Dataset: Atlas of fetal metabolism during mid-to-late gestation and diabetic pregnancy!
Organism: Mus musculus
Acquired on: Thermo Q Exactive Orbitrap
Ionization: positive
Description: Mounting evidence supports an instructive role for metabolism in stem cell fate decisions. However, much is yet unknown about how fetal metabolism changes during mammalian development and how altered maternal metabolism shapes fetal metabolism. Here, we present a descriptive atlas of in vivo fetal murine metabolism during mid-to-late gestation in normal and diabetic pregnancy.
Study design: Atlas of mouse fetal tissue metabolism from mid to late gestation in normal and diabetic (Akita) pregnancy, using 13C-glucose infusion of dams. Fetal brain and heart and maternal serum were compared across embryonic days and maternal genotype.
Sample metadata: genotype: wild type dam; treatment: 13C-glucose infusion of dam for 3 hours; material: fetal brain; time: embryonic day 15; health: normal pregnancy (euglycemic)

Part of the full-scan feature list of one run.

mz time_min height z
336.139 9.96 1.7e5 1
516.184 9.96 1.6e5 1
287.086 9.96 1.5e5 1
626.213 9.96 1.5e5 1
488.163 9.96 1.1e5 1
212.014 9.96 1.1e5 -
647.143 9.96 1.0e5 1
350.154 9.96 1.0e5 -
322.123 9.96 8.7e4 -
612.179 9.96 8.6e4 -
446.116 9.96 6.2e4 -
212.074 9.96 5.6e4 -
547.163 9.96 5.2e4 -
158.044 9.96 4.9e4 -
88.039 9.96 4.7e4 -
212.112 9.96 3.5e4 -
269.076 9.96 2.9e4 -
451.166 9.96 2.5e4 -
76.274 9.96 2.5e4 -
452.150 9.96 2.1e4 -
288.978 9.96 1.5e4 -
622.319 9.96 1.1e4 -
325.143 9.96 1.1e4 -
404.024 10.01 1.9e5 1
192.050 10.01 1.1e5 -
290.097 10.01 1.1e5 1
212.059 10.01 9.9e4 -
187.000 10.01 6.4e4 -
212.118 10.01 4.4e4 -
349.061 10.01 3.8e4 -
460.166 10.01 3.5e4 -
340.079 10.01 3.4e4 -
204.027 10.01 3.1e4 -
394.144 10.01 3.0e4 -
426.006 10.01 2.0e4 -
257.168 10.01 1.7e4 -
384.220 10.01 1.1e4 -
366.149 10.07 1.5e5 1
212.105 10.07 1.3e5 -
144.982 10.07 8.7e4 -
554.140 10.07 3.6e4 -
191.110 10.07 1.9e4 -
190.010 10.07 1.7e4 -
206.055 10.07 1.5e4 -
139.050 10.07 1.4e4 -
173.117 10.07 1.3e4 -
238.037 10.12 1.3e5 -
291.081 10.12 9.0e4 -
917.247 10.12 3.5e4 -
571.564 10.12 2.7e4 -
313.063 10.12 2.6e4 -
330.072 10.12 2.2e4 -
202.107 10.12 1.3e4 -
439.209 10.12 1.2e4 -
229.199 10.12 1.1e4 -
308.081 10.18 1.2e5 2
399.143 10.18 9.8e4 -
669.077 10.18 8.5e4 1
146.165 10.18 7.4e4 -
824.244 10.18 5.2e4 -
754.176 10.18 2.6e4 -
710.934 10.18 2.4e4 -
712.217 10.18 1.5e4 -
89.108 10.18 1.4e4 -
394.188 10.18 1.2e4 -
92.071 10.18 1.2e4 -
590.087 10.23 1.2e5 1
250.050 10.23 1.1e5 -
382.199 10.23 6.7e4 -
651.109 10.23 5.2e4 -
212.072 10.23 4.3e4 -
657.121 10.23 3.3e4 -
70.571 10.23 2.3e4 -
171.120 10.23 1.1e4 -
225.122 10.23 1.1e4 -
170.128 10.23 8.9e3 -
212.043 10.23 8.7e3 -
277.102 10.28 9.3e4 -
746.095 10.28 9.2e4 1
104.078 10.28 8.3e4 -
212.011 10.28 7.9e4 -
375.222 10.28 4.8e4 -
537.097 10.28 4.5e4 2
355.018 10.28 4.1e4 -
212.049 10.28 1.9e4 -
556.136 10.28 1.6e4 -
749.078 10.28 1.5e4 -
104.043 10.28 1.3e4 -
218.149 10.28 1.2e4 -
81.045 10.28 1.0e4 -
104.135 10.34 1.0e5 -
273.147 10.34 9.4e4 -
212.175 10.34 8.2e4 -
733.106 10.34 7.2e4 1
612.125 10.34 6.9e4 -
104.118 10.34 6.3e4 -
301.151 10.34 6.3e4 -
188.115 10.34 4.5e4 -
212.136 10.34 4.3e4 -
104.121 10.34 4.1e4 -
204.147 10.34 3.7e4 -
300.191 10.34 1.5e4 -
755.088 10.34 1.5e4 -
467.995 10.34 1.1e4 -
89.071 10.34 1.1e4 -
317.153 10.34 1.0e4 -
104.110 10.39 8.6e4 -
104.136 10.39 8.3e4 -
245.076 10.39 5.4e4 -
105.104 10.39 5.0e4 -
104.093 10.39 3.8e4 -
104.113 10.39 2.9e4 -
285.068 10.39 1.8e4 -
238.164 10.39 1.3e4 -
300.200 10.39 7.9e3 -
248.076 10.45 1.2e5 -
249.071 10.45 6.2e4 -
137.983 10.45 5.2e4 -
244.023 10.45 2.9e4 -
397.101 10.45 2.3e4 -
183.965 10.45 2.1e4 -
284.196 10.45 8.3e3 -
104.079 10.50 1.1e5 -
142.938 10.50 9.9e4 -
104.095 10.50 9.4e4 -
529.985 10.50 2.2e4 -
164.920 10.50 1.8e4 -
260.000 10.50 1.6e4 -
176.961 10.50 1.6e4 -
354.025 10.50 1.5e4 -
224.978 10.50 1.5e4 -
164.008 10.56 2.1e4 -
338.029 10.56 1.1e4 -
212.063 10.62 7.1e4 -
265.111 10.62 5.5e4 1
104.096 10.62 5.3e4 -
117.102 10.62 4.4e4 -
626.901 10.62 1.6e4 -
264.053 10.62 1.3e4 -
270.180 10.62 1.0e4 -
178.986 10.62 9.4e3 -
547.970 10.67 2.1e5 1
523.970 10.67 1.4e5 1
506.956 10.67 1.2e5 -
212.105 10.67 9.5e4 -
506.942 10.67 8.6e4 1
212.130 10.67 8.4e4 1
564.996 10.67 5.6e4 1
466.012 10.67 4.9e4 -
524.954 10.67 3.6e4 -
563.947 10.67 3.4e4 -
569.952 10.67 2.7e4 -
528.940 10.67 2.6e4 -
541.980 10.67 2.4e4 -
990.912 10.67 2.1e4 -
604.918 10.67 2.0e4 -
927.996 10.67 1.3e4 -
528.923 10.67 1.3e4 -
561.967 10.67 1.1e4 -
152.056 10.67 1.0e4 -
599.977 10.67 9.6e3 -
718.039 10.67 9.5e3 -
97.028 10.67 8.9e3 -
226.179 10.67 7.7e3 -
211.064 10.73 1.7e5 -
212.068 10.73 1.5e5 -
297.056 10.73 1.3e5 -
193.034 10.73 4.5e4 -
296.097 10.73 4.2e4 1
213.070 10.73 3.9e4 -
212.139 10.73 3.1e4 -
698.968 10.73 2.6e4 1
147.028 10.73 2.5e4 -
224.076 10.73 2.0e4 -
257.033 10.73 1.9e4 -
299.053 10.73 1.6e4 -
298.103 10.73 1.4e4 -
258.036 10.73 1.4e4 -
205.129 10.73 9.9e3 -
238.091 10.73 8.8e3 -
253.179 10.73 8.8e3 -
104.083 10.73 6.7e3 -
216.019 10.79 2.0e5 -
217.022 10.79 1.8e5 -
230.989 10.79 8.5e4 -
264.071 10.79 8.2e4 -
606.082 10.79 6.9e4 1
250.037 10.79 5.2e4 1
298.059 10.79 5.0e4 -
256.029 10.79 5.0e4 -
218.025 10.79 4.9e4 -
299.062 10.79 3.9e4 1
236.998 10.79 3.4e4 -
212.078 10.79 3.4e4 -
231.993 10.79 2.7e4 -
232.996 10.79 2.5e4 -
274.040 10.79 2.3e4 -
609.092 10.79 1.7e4 -
407.042 10.79 1.6e4 -
219.029 10.79 1.5e4 -
238.001 10.79 1.3e4 -
354.006 10.79 1.1e4 -
239.004 10.79 9.6e3 -
368.040 10.84 2.4e4 -
286.053 10.84 2.2e4 -
212.120 10.84 1.6e4 -
243.026 10.84 9.5e3 -
169.085 10.84 7.2e3 -
154.086 10.84 6.5e3 -
406.144 10.90 6.9e4 -
347.022 10.90 2.5e4 -
243.137 10.90 2.2e4 -
278.011 10.90 2.0e4 -
345.015 10.90 1.6e4 -
341.002 10.96 1.6e5 1
322.991 10.96 5.3e4 -
362.984 10.96 4.8e4 1
344.012 10.96 4.0e4 -
103.087 10.96 2.2e4 -
323.995 10.96 2.0e4 -
507.961 10.96 1.5e4 -
324.998 10.96 1.4e4 -
365.994 10.96 1.4e4 -
186.112 10.96 1.1e4 -
189.148 10.96 1.0e4 -
346.019 10.96 9.4e3 -
144.138 10.96 8.6e3 -
118.052 10.96 7.0e3 -
522.986 11.01 3.2e4 -
505.973 11.01 3.0e4 -
527.032 11.01 1.6e4 -
384.966 11.01 1.5e4 -
603.934 11.01 1.4e4 -
404.024 11.01 1.0e4 -
369.004 11.01 8.2e3 -
306.074 11.07 1.3e5 -
505.958 11.07 7.5e4 -
328.074 11.07 7.4e4 -
546.985 11.07 4.3e4 -
372.034 11.07 4.2e4 -
175.144 11.07 3.0e4 -
527.939 11.07 2.5e4 -
539.161 11.07 2.0e4 -
189.168 11.07 1.9e4 -
190.157 11.07 1.9e4 -
263.086 11.07 1.8e4 -
326.002 11.07 1.4e4 -
112.051 11.07 1.2e4 -
340.062 11.07 1.2e4 -
300.201 11.07 8.9e3 -
298.186 11.13 4.5e4 -
402.225 11.13 1.7e4 -
134.117 11.13 1.3e4 -
260.010 11.13 8.7e3 -
213.122 11.13 8.7e3 -
138.055 11.13 6.9e3 -
344.184 11.18 1.1e5 1
163.107 11.18 2.4e4 -
464.080 11.18 2.3e4 -
177.061 11.18 2.0e4 -
113.071 11.18 9.8e3 -
177.086 11.18 8.6e3 -
400.146 11.18 8.1e3 -
112.087 11.24 9.3e4 -
155.079 11.24 6.8e4 -
424.101 11.24 6.4e4 1
212.072 11.24 3.7e4 -
134.094 11.24 2.5e4 -
133.137 11.24 2.5e4 -
133.093 11.24 2.0e4 -
133.101 11.24 1.7e4 -
133.086 11.24 1.4e4 -
387.139 11.24 1.4e4 -
446.083 11.24 1.3e4 -
70.066 11.24 1.3e4 -
133.090 11.24 1.1e4 -
332.053 11.24 1.1e4 -
195.059 11.24 1.0e4 -
240.924 11.24 9.2e3 -
196.093 11.24 8.6e3 -
100.040 11.30 5.7e3 -
133.056 11.36 2.6e4 -
185.990 11.36 7.2e3 -
203.006 11.42 3.5e4 -
218.984 11.42 2.0e4 -
158.922 11.42 8.3e3 -
221.017 11.42 7.7e3 -
369.248 11.47 1.6e5 1
100.112 11.47 4.9e4 -
262.906 11.47 7.9e3 -
134.044 11.53 7.5e3 -
357.248 11.59 1.7e5 1
598.066 11.59 1.3e5 1
358.029 11.59 4.7e4 -
603.022 11.59 3.7e4 -
405.008 11.59 2.6e4 -
625.004 11.59 1.4e4 -
422.035 11.59 1.2e4 -
284.294 11.59 8.3e3 -
246.242 11.59 7.5e3 -
96.958 11.59 6.4e3 -
185.128 11.65 1.6e5 -
243.157 11.65 7.9e4 -
499.078 11.65 2.0e4 -
988.589 11.65 1.5e4 -
205.118 11.65 1.0e4 -
372.215 11.71 1.6e5 1
183.110 11.71 5.6e4 -
164.128 11.71 4.1e4 -
586.992 11.71 3.8e4 1
144.102 11.71 2.9e4 -
585.958 11.71 2.4e4 -
988.528 11.71 1.8e4 -
988.704 11.71 1.7e4 -
988.645 11.71 1.6e4 -
988.470 11.71 1.2e4 -
665.923 11.71 1.1e4 -
281.086 11.71 1.0e4 -
617.946 11.71 9.7e3 -
567.961 11.71 9.4e3 -
415.210 11.71 5.7e3 -
563.976 11.77 7.0e4 1
212.062 11.77 6.4e4 -
545.978 11.77 4.1e4 -
562.992 11.77 4.0e4 -
205.092 11.77 2.6e4 -
581.003 11.77 2.6e4 1
188.139 11.77 2.3e4 -
162.125 11.77 2.1e4 -
161.075 11.77 2.0e4 -
545.963 11.77 2.0e4 1
161.121 11.77 1.9e4 -
161.105 11.77 1.9e4 -
643.941 11.77 1.8e4 -
561.942 11.77 1.1e4 -
254.160 11.77 1.1e4 -
223.090 11.77 9.6e3 -
338.341 11.77 9.2e3 -
541.022 11.77 8.0e3 -
218.149 11.77 7.9e3 -
567.945 11.77 7.9e3 -
245.983 11.77 7.6e3 -
175.107 11.77 6.4e3 -
115.095 11.77 6.2e3 -
116.107 11.77 6.1e3 -
253.179 11.82 6.7e3 -
212.054 11.88 2.0e4 -
261.120 11.94 2.9e4 -
160.108 11.94 1.9e4 -
242.999 11.94 1.4e4 -
231.968 11.94 1.2e4 -
319.160 11.94 7.7e3 -
184.889 11.94 6.6e3 -
183.974 11.94 6.2e3 -
142.948 12.00 7.6e4 -
217.949 12.00 1.8e4 -
354.035 12.00 1.2e4 -
203.052 12.00 7.8e3 -
277.094 12.00 6.4e3 -
325.159 12.06 6.5e4 1
120.972 12.06 2.6e4 -
223.954 12.06 1.9e4 -
274.056 12.06 1.9e4 -
201.972 12.06 1.6e4 -
168.946 12.06 1.6e4 -
203.955 12.06 1.4e4 -
347.141 12.06 1.3e4 -
162.907 12.06 1.0e4 -
290.034 12.06 1.0e4 -
226.936 12.06 8.5e3 -
166.975 12.06 6.9e3 -
118.100 12.06 6.3e3 -
331.001 12.06 5.5e3 -
193.094 12.11 4.7e4 -
128.953 12.11 4.3e4 -
164.930 12.11 3.6e4 -
122.006 12.11 3.3e4 -
137.984 12.11 2.6e4 -
186.944 12.11 2.4e4 -
256.058 12.11 2.2e4 -
144.927 12.11 1.8e4 -
163.032 12.11 1.8e4 -
197.016 12.11 1.5e4 -
220.924 12.11 1.4e4 -
162.929 12.11 1.4e4 -
202.921 12.11 1.3e4 -
291.068 12.11 1.3e4 -
222.920 12.11 9.7e3 -
193.001 12.11 9.1e3 -
239.932 12.11 8.8e3 -
219.983 12.11 8.8e3 -
405.198 12.11 8.7e3 -
202.068 12.11 8.1e3 -
104.083 12.11 6.9e3 -
392.286 12.11 5.9e3 -
209.068 12.17 2.3e4 -
275.090 12.17 2.2e4 -
203.150 12.17 1.3e4 -
198.001 12.17 9.1e3 -
297.959 12.17 6.2e3 -
